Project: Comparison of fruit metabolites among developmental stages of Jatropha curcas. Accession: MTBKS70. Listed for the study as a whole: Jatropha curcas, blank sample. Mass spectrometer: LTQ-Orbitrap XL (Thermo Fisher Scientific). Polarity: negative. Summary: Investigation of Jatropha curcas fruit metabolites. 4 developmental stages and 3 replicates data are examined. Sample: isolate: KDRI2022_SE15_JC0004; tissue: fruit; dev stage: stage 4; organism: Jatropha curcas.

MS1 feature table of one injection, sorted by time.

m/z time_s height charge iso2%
588.066 932 7.7e4 - -
831.087 934 4.4e5 1 9
129.019 934 3.9e5 - -
533.149 934 2.8e5 1 -
717.206 934 1.8e5 - -
173.045 934 1.8e5 - -
830.181 934 1.6e5 1 -
299.076 934 1.2e5 - -
813.076 934 9.3e4 - -
404.074 934 9.1e4 - -
175.024 934 8.1e4 - -
461.129 936 6.9e5 - -
546.153 936 3.6e5 1 -
507.134 936 2.0e5 - -
346.023 936 2.0e5 - -
810.238 936 1.2e5 - -
525.193 937 2.7e5 - -
417.014 937 1.8e5 - -
397.186 937 1.5e5 - -
722.182 937 1.4e5 2 -
1027.369 937 1.1e5 1 -
419.011 937 1.0e5 - -
317.069 937 1.0e5 - -
243.050 937 7.8e4 - -
795.211 937 7.4e4 2 -
515.139 939 2.5e5 1 -
315.071 939 1.3e5 - -
643.186 939 1.2e5 - -
211.024 939 1.1e5 - -
483.076 939 8.1e4 - -
527.139 939 7.8e4 - -
329.087 941 5.8e5 1 -
678.195 941 2.3e5 1 -
435.095 941 2.2e5 - -
549.055 941 1.8e5 - -
167.035 941 1.5e5 - -
365.064 941 1.2e5 - -
817.072 943 4.6e5 - -
885.243 943 3.1e5 1 14
454.570 943 9.8e4 - -
359.097 944 1.4e5 - -
877.330 944 1.2e5 - -
1448.786 946 2.9e5 - -
572.064 946 1.5e5 - -
1180.433 946 1.3e5 - -
443.927 946 8.7e4 - -
603.212 948 1.1e5 - -
642.308 948 9.6e4 - -
793.196 950 1.8e5 2 -
153.019 950 1.5e5 - -
351.071 950 1.1e5 - -
199.071 950 7.7e4 - -
660.396 951 2.6e5 - -
285.024 951 2.2e5 1 -
1319.647 951 2.2e5 1 -
317.069 951 1.2e5 - -
554.132 951 8.2e4 - -
1178.427 953 5.9e5 - -
438.930 953 5.7e5 - -
659.181 953 5.7e5 1 -
451.123 953 3.9e5 1 -
613.175 953 3.3e5 1 -
112.985 953 1.4e5 - -
833.356 953 1.3e5 - -
215.032 953 1.2e5 - -
759.197 955 1.7e5 1 -
411.097 955 1.3e5 - -
369.045 955 1.2e5 - -
963.499 955 1.1e5 - -
425.165 955 7.9e4 - -
659.393 957 6.8e5 - -
571.070 957 2.0e5 - -
174.956 957 7.6e4 - -
403.123 959 5.0e5 1 -
698.213 959 4.7e5 1 9
315.071 959 2.2e5 - -
345.082 959 1.8e5 - -
962.496 960 1.9e5 - -
151.040 960 1.0e5 - -
416.089 960 9.3e4 - -
805.239 962 5.9e5 1 -
195.030 962 4.6e5 - -
759.233 962 2.9e5 1 -
492.171 962 2.7e5 - -
369.121 962 1.2e5 - -
377.144 962 9.5e4 - -
795.210 962 9.4e4 - -
793.185 962 8.4e4 2 -
1108.340 962 8.2e4 - -
366.112 962 7.6e4 - -
281.957 962 7.6e4 - -
1155.296 964 1.1e5 - -
361.151 964 9.1e4 - -
499.144 964 9.1e4 - -
1031.301 964 8.3e4 - -
366.082 964 8.3e4 - -
645.129 966 4.0e5 1 -
627.155 966 1.4e5 - -
1135.655 966 1.1e5 1 -
128.035 966 8.0e4 - -
